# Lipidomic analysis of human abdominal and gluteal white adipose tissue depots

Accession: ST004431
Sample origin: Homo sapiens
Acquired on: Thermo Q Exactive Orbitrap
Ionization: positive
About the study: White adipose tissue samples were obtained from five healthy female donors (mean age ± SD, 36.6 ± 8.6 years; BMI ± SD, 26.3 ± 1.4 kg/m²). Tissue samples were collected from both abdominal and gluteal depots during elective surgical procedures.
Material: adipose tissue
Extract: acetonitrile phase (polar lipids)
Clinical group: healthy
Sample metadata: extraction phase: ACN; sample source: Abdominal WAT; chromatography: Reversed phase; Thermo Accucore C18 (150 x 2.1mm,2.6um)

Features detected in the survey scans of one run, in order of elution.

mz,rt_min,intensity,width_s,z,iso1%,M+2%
455.3142,30.32,1.5e5,617,-,-,-
371.1018,30.32,8.5e4,638,-,-,-
531.4090,30.32,6.8e4,112,-,-,-
701.7948,30.32,6.5e4,133,-,-,-
903.7595,30.32,5.7e4,21,-,-,-
408.9173,30.32,5.5e4,50,-,-,-
371.8850,30.36,6.7e4,138,-,-,-
532.9000,30.36,6.7e4,56,-,-,-
684.6130,30.36,5.9e4,37,-,-,-
865.7697,30.41,1.5e5,1038,-,-,-
891.7854,30.41,9.9e4,486,-,-,-
325.2376,30.41,7.5e4,329,-,-,-
385.1784,30.41,6.1e4,64,-,-,-
956.7547,30.41,6.0e4,35,-,-,-
855.7422,30.41,6.0e4,19,-,-,-
267.1207,30.41,5.7e4,35,-,-,-
627.2362,30.41,5.3e4,19,-,-,-
453.3262,30.45,1.8e5,1125,-,-,-
373.2951,30.45,6.2e4,11,-,-,-
261.1489,30.45,6.2e4,24,-,-,-
385.1548,30.50,1.7e5,657,-,-,-
263.2375,30.50,1.2e5,1599,-,-,-
293.1734,30.50,9.7e4,489,-,-,-
803.5442,30.50,6.2e4,11,-,-,-
893.8007,30.54,1.1e5,1065,-,-,-
307.1905,30.54,7.4e4,1173,-,-,-
356.2889,30.54,6.5e4,109,-,-,-
390.3220,30.54,6.3e4,56,-,-,-
283.1526,30.54,6.1e4,13,-,-,-
271.1155,30.54,5.6e4,35,-,-,-
286.9587,30.59,3.0e5,420,-,-,-
328.0119,30.59,1.4e5,446,-,-,-
571.4615,30.59,1.1e5,974,-,-,-
839.7532,30.59,8.8e4,1044,-,-,-
367.2466,30.59,7.7e4,130,-,-,-
481.2847,30.59,5.6e4,16,-,-,-
553.4606,30.63,1.6e5,433,-,-,-
377.3269,30.63,1.2e5,915,-,-,-
699.7972,30.63,9.3e4,388,-,-,-
359.8592,30.63,6.6e4,56,-,-,-
